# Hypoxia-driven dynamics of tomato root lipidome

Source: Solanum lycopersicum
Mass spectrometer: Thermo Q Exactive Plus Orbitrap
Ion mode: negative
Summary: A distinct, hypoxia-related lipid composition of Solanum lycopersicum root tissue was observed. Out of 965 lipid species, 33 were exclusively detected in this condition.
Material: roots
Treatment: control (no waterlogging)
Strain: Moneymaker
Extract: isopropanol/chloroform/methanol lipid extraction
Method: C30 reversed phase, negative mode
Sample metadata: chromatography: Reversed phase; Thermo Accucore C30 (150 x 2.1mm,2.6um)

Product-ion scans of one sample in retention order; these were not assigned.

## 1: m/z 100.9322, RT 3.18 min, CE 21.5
m/z | intensidade
:--- | :---
99.924 | 241
100.903 | 7
100.925 | 249
100.932 | 999
100.965 | 7

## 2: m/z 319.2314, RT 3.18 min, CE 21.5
m/z | intensidade
:--- | :---
79.952 | 11
79.957 | 15
243.814 | 12
275.787 | 15
319.231 | 999

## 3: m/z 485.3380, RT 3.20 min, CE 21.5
m/z | intensidade
:--- | :---
53.928 | 49
196.037 | 74
288.293 | 999
485.338 | 853

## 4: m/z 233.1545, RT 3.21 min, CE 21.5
m/z | intensidade
:--- | :---
188.943 | 9
233.154 | 999

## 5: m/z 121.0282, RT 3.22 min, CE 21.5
m/z | intensidade
:--- | :---
94.028 | 33
121.028 | 999

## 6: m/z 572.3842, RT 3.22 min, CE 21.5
m/z | intensidade
:--- | :---
56.930 | 56
287.286 | 274
288.293 | 129
512.362 | 999
513.369 | 410

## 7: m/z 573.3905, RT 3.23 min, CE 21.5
m/z | intensidade
:--- | :---
57.042 | 58
288.293 | 318
513.369 | 999

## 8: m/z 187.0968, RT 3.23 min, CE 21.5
m/z | intensidade
:--- | :---
71.013 | 86
99.924 | 55
113.925 | 63
115.920 | 52
125.096 | 483
142.897 | 78
143.898 | 73
158.892 | 104
159.893 | 72
187.097 | 999

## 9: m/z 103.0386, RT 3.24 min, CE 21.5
m/z | intensidade
:--- | :---
57.033 | 385
99.924 | 292
100.924 | 999
103.039 | 273

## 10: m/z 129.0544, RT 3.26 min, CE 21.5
m/z | intensidade
:--- | :---
84.937 | 175
84.984 | 210
85.028 | 338
99.924 | 999

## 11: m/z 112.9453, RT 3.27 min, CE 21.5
m/z | intensidade
:--- | :---
68.994 | 999

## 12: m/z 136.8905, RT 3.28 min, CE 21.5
m/z | intensidade
:--- | :---
61.003 | 19
66.048 | 17
93.033 | 139
136.891 | 999

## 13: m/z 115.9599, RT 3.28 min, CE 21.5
m/z | intensidade
:--- | :---
99.924 | 999
115.962 | 61

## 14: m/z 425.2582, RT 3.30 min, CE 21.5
m/z | intensidade
:--- | :---
53.009 | 20
65.952 | 21
71.040 | 87
71.044 | 44
71.048 | 43
129.037 | 22
139.006 | 21
238.821 | 22
425.258 | 999

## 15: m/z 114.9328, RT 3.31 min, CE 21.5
m/z | intensidade
:--- | :---
68.994 | 63
97.930 | 104
99.924 | 999
114.933 | 993

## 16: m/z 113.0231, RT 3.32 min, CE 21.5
m/z | intensidade
:--- | :---
68.994 | 999

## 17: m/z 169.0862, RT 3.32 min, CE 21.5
m/z | intensidade
:--- | :---
70.049 | 349
71.049 | 59
125.059 | 44
125.096 | 999
169.086 | 406

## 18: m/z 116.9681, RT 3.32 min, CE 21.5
m/z | intensidade
:--- | :---
99.924 | 999
100.924 | 209
116.966 | 66

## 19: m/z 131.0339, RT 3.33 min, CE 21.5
m/z | intensidade
:--- | :---
59.012 | 49
71.040 | 101
71.044 | 70
85.064 | 66
87.044 | 131
98.938 | 69
99.924 | 344
113.925 | 999
131.033 | 95

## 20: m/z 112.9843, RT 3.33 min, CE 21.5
m/z | intensidade
:--- | :---
68.994 | 999
112.984 | 103

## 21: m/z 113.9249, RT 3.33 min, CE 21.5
m/z | intensidade
:--- | :---
68.994 | 164
69.998 | 133
97.930 | 109
113.925 | 999

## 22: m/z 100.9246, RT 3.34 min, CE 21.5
m/z | intensidade
:--- | :---
70.933 | 31
100.925 | 999

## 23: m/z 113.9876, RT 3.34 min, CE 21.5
m/z | intensidade
:--- | :---
68.994 | 999
69.009 | 482
69.013 | 252
69.998 | 795
97.930 | 778
113.987 | 175

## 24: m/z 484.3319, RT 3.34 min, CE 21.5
m/z | intensidade
:--- | :---
196.038 | 92
287.286 | 999
288.293 | 235
484.332 | 936

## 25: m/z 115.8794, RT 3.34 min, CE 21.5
m/z | intensidade
:--- | :---
70.516 | 142
99.924 | 999

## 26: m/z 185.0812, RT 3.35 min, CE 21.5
m/z | intensidade
:--- | :---
69.914 | 896
99.924 | 184
125.095 | 163
127.888 | 90
139.889 | 109
140.899 | 357
141.091 | 999
156.894 | 421
170.174 | 88
185.081 | 663

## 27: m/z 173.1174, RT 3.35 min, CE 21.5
m/z | intensidade
:--- | :---
59.012 | 70
85.945 | 86
99.924 | 832
100.932 | 302
111.080 | 320
115.919 | 693
116.927 | 999
129.878 | 89
129.935 | 176
173.117 | 291

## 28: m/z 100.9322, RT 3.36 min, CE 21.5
m/z | intensidade
:--- | :---
83.929 | 6
100.932 | 999

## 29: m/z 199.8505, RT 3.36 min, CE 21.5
m/z | intensidade
:--- | :---
99.924 | 54
199.850 | 999

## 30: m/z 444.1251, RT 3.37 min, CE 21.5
m/z | intensidade
:--- | :---
85.054 | 46
99.924 | 524
100.932 | 159
102.898 | 53
115.919 | 324
144.922 | 366
296.731 | 48
341.125 | 49
399.127 | 999

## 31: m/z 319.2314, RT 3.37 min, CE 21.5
m/z | intensidade
:--- | :---
62.029 | 13
68.986 | 315
122.106 | 13
199.850 | 17
275.787 | 33
319.231 | 999

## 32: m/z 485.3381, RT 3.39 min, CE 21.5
m/z | intensidade
:--- | :---
53.928 | 56
196.037 | 92
288.293 | 999
485.338 | 986

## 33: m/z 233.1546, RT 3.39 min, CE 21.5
m/z | intensidade
:--- | :---
58.896 | 5
83.049 | 9
93.940 | 5
96.065 | 6
96.988 | 6
100.935 | 5
125.007 | 6
178.135 | 5
188.941 | 9
233.154 | 999

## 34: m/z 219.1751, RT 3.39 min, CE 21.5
m/z | intensidade
:--- | :---
70.666 | 10
219.175 | 999

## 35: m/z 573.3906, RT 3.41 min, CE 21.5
m/z | intensidade
:--- | :---
57.042 | 57
68.892 | 50
288.293 | 320
513.369 | 999

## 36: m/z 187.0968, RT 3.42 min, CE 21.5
m/z | intensidade
:--- | :---
99.924 | 53
113.925 | 63
115.919 | 56
116.927 | 30
125.096 | 435
142.897 | 61
143.898 | 63
158.892 | 134
159.892 | 95
187.097 | 999

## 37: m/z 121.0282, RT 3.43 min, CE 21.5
m/z | intensidade
:--- | :---
71.012 | 77
94.028 | 23
100.925 | 37
121.028 | 999

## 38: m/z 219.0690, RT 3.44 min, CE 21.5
m/z | intensidade
:--- | :---
219.131 | 7
219.140 | 6
219.175 | 999
219.211 | 5
219.219 | 8

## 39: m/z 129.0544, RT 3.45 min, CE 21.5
m/z | intensidade
:--- | :---
84.937 | 242
84.984 | 363
85.028 | 442
90.905 | 132
99.925 | 999
101.023 | 145
129.054 | 377

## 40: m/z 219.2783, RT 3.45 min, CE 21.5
m/z | intensidade
:--- | :---
219.131 | 7
219.140 | 5
219.175 | 999
219.211 | 5
219.219 | 7

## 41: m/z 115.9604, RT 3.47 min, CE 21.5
m/z | intensidade
:--- | :---
70.356 | 127
99.924 | 999

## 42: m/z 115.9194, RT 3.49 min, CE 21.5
m/z | intensidade
:--- | :---
70.213 | 16
99.924 | 109
115.919 | 999

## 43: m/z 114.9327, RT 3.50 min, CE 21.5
m/z | intensidade
:--- | :---
68.994 | 66
97.930 | 108
99.924 | 899
114.933 | 999

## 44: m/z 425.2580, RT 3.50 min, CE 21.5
m/z | intensidade
:--- | :---
59.038 | 16
236.737 | 18
307.335 | 21
315.355 | 21
362.353 | 23
425.258 | 999

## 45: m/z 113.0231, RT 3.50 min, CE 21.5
m/z | intensidade
:--- | :---
68.994 | 999

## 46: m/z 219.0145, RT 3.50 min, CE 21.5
m/z | intensidade
:--- | :---
219.131 | 7
219.140 | 6
219.175 | 999
219.210 | 5
219.219 | 7
219.280 | 6

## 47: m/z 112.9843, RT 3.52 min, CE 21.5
m/z | intensidade
:--- | :---
68.994 | 999
112.984 | 98

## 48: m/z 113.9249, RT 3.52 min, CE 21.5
m/z | intensidade
:--- | :---
68.994 | 128
69.998 | 116
97.930 | 120
113.925 | 999

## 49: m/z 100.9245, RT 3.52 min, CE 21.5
m/z | intensidade
:--- | :---
70.934 | 28
100.925 | 999

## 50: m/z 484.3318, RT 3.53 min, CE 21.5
m/z | intensidade
:--- | :---
196.037 | 88
287.286 | 990
288.294 | 90
484.332 | 999

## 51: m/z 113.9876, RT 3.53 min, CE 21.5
m/z | intensidade
:--- | :---
68.994 | 999
69.998 | 741
91.088 | 40
97.930 | 840
102.038 | 40
113.988 | 181

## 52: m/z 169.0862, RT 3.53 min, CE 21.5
m/z | intensidade
:--- | :---
71.049 | 61
97.065 | 74
125.059 | 47
125.096 | 999
134.864 | 148
134.893 | 503
169.086 | 378

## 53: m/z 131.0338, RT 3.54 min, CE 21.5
m/z | intensidade
:--- | :---
70.047 | 65
70.051 | 250
85.064 | 62
87.044 | 341
98.938 | 51
99.924 | 337
113.023 | 60
113.925 | 999
131.034 | 146

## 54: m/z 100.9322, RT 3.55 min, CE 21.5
m/z | intensidade
:--- | :---
99.924 | 277
100.925 | 260
100.932 | 999
100.967 | 5

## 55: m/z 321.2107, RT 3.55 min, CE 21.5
m/z | intensidade
:--- | :---
96.960 | 7
115.920 | 9
162.838 | 15
227.795 | 7
321.211 | 999

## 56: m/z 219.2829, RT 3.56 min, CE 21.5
m/z | intensidade
:--- | :---
219.131 | 7
219.140 | 5
219.175 | 999
219.211 | 6
219.219 | 7

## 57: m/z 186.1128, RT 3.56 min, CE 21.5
m/z | intensidade
:--- | :---
71.039 | 109
71.044 | 63
71.047 | 50
99.925 | 63
125.096 | 553
127.888 | 84
139.888 | 94
140.886 | 50
141.904 | 98
186.113 | 999

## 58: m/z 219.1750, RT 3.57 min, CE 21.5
m/z | intensidade
:--- | :---
219.131 | 7
219.140 | 6
219.175 | 999
219.211 | 5
219.219 | 7

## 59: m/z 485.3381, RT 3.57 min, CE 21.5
m/z | intensidade
:--- | :---
53.928 | 54
196.037 | 94
288.293 | 999
485.338 | 931

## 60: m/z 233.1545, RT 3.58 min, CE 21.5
m/z | intensidade
:--- | :---
232.825 | 7
233.049 | 8
233.105 | 9
233.154 | 999
233.202 | 6

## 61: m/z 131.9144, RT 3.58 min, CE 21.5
m/z | intensidade
:--- | :---
99.924 | 82
100.932 | 70
115.919 | 999

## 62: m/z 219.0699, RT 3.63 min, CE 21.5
m/z | intensidade
:--- | :---
219.131 | 7
219.140 | 5
219.175 | 999
219.211 | 6
219.219 | 8

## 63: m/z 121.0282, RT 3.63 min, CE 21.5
m/z | intensidade
:--- | :---
70.897 | 74
94.028 | 26
100.925 | 18
121.028 | 999

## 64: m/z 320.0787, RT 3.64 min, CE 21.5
m/z | intensidade
:--- | :---
69.913 | 258
134.005 | 131
160.841 | 780
179.994 | 358
222.005 | 999
225.798 | 568
243.809 | 203
275.788 | 252
278.068 | 652
320.079 | 658

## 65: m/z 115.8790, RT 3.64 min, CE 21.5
m/z | intensidade
:--- | :---
99.924 | 999
115.883 | 50

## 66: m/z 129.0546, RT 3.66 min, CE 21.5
m/z | intensidade
:--- | :---
54.012 | 108
70.034 | 999
84.937 | 205
84.984 | 253
85.028 | 515
97.930 | 136
99.924 | 785
101.023 | 142
129.054 | 454

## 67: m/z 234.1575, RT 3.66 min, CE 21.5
m/z | intensidade
:--- | :---
134.893 | 36
139.894 | 18
179.976 | 13
199.850 | 61
208.197 | 13
234.158 | 999

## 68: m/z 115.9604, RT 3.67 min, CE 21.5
m/z | intensidade
:--- | :---
99.924 | 999
115.961 | 48

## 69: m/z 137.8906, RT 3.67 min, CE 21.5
m/z | intensidade
:--- | :---
71.039 | 274
71.043 | 155
71.046 | 106
94.037 | 77
99.924 | 158
108.020 | 108
111.008 | 74
122.851 | 75
137.890 | 999

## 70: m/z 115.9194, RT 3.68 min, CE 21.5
m/z | intensidade
:--- | :---
70.216 | 25
99.924 | 108
115.919 | 999

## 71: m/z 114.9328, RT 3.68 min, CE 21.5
m/z | intensidade
:--- | :---
68.994 | 76
97.930 | 108
99.924 | 909
114.933 | 999

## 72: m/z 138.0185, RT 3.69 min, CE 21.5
m/z | intensidade
:--- | :---
52.988 | 48
99.924 | 142
108.020 | 96
111.006 | 59
138.019 | 999

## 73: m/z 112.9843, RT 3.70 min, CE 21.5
m/z | intensidade
:--- | :---
68.994 | 999
112.984 | 91

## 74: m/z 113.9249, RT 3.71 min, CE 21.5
m/z | intensidade
:--- | :---
68.994 | 139
69.998 | 124
86.921 | 6
97.930 | 125
113.925 | 999

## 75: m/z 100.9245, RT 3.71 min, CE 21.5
m/z | intensidade
:--- | :---
70.934 | 18
83.929 | 19
100.925 | 999

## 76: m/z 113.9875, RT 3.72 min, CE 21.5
m/z | intensidade
:--- | :---
55.027 | 48
68.994 | 975
69.998 | 999
85.114 | 54
97.930 | 907
113.988 | 186

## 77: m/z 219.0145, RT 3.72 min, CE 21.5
m/z | intensidade
:--- | :---
219.131 | 7
219.139 | 5
219.175 | 999
219.210 | 5
219.219 | 7

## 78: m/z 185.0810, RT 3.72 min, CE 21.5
m/z | intensidade
:--- | :---
99.924 | 214
123.080 | 150
125.096 | 221
139.889 | 97
140.899 | 314
141.091 | 999
156.894 | 531
185.081 | 819

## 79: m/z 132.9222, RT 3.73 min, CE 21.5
m/z | intensidade
:--- | :---
100.932 | 101
115.919 | 999
132.922 | 205

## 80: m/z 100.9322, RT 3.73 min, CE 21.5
m/z | intensidade
:--- | :---
99.924 | 258
100.896 | 5
100.903 | 10
100.925 | 251
100.932 | 999
100.965 | 8

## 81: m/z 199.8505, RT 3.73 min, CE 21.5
m/z | intensidade
:--- | :---
99.924 | 51
155.107 | 6
199.850 | 999

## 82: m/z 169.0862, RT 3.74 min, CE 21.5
m/z | intensidade
:--- | :---
76.984 | 45
97.064 | 90
125.060 | 78
125.096 | 999
126.100 | 51
134.893 | 112
169.086 | 351

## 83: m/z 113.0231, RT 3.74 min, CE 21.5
m/z | intensidade
:--- | :---
68.994 | 999

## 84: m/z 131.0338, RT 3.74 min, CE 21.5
m/z | intensidade
:--- | :---
85.064 | 92
87.044 | 197
98.938 | 88
99.924 | 442
113.925 | 999
131.034 | 107

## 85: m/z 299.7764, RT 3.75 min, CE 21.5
m/z | intensidade
:--- | :---
104.026 | 30
199.851 | 115
299.777 | 999

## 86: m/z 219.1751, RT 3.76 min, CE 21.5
m/z | intensidade
:--- | :---
70.412 | 11
219.175 | 999

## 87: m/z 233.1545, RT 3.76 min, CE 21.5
m/z | intensidade
:--- | :---
70.308 | 23
233.154 | 999

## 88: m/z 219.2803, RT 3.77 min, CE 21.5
m/z | intensidade
:--- | :---
219.131 | 7
219.140 | 6
219.175 | 999
219.211 | 5
219.219 | 8

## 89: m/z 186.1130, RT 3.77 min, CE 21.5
m/z | intensidade
:--- | :---
100.924 | 39
125.096 | 480
142.095 | 43
142.897 | 76
158.892 | 73
186.113 | 999

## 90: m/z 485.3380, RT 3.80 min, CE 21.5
m/z | intensidade
:--- | :---
53.928 | 47
74.939 | 47
91.057 | 46
196.037 | 49
287.141 | 58
288.293 | 929
366.701 | 54
478.055 | 75
485.338 | 999

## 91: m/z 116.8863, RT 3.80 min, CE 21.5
m/z | intensidade
:--- | :---
71.039 | 56
99.924 | 999
100.924 | 146

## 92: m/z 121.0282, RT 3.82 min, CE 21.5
m/z | intensidade
:--- | :---
94.028 | 23
100.924 | 26
121.028 | 999

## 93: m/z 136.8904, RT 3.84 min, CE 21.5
m/z | intensidade
:--- | :---
80.013 | 8
93.033 | 56
136.891 | 999

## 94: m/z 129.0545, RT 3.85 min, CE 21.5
m/z | intensidade
:--- | :---
84.937 | 250
84.983 | 417
85.028 | 485
99.924 | 999
106.080 | 196
129.054 | 343

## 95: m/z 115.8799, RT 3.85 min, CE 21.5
m/z | intensidade
:--- | :---
99.924 | 999
115.878 | 61

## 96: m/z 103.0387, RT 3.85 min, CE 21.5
m/z | intensidade
:--- | :---
57.033 | 522
59.012 | 91
71.040 | 360
71.044 | 168
71.047 | 98
99.924 | 230
100.925 | 999
100.931 | 144
103.039 | 344

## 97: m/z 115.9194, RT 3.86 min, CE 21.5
m/z | intensidade
:--- | :---
99.924 | 110
115.919 | 999

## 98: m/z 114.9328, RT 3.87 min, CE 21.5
m/z | intensidade
:--- | :---
68.994 | 67
97.930 | 95
99.924 | 802
114.933 | 999

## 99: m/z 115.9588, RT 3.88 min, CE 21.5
m/z | intensidade
:--- | :---
99.924 | 999
115.960 | 55

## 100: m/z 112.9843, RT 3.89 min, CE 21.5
m/z | intensidade
:--- | :---
68.994 | 999
112.984 | 97
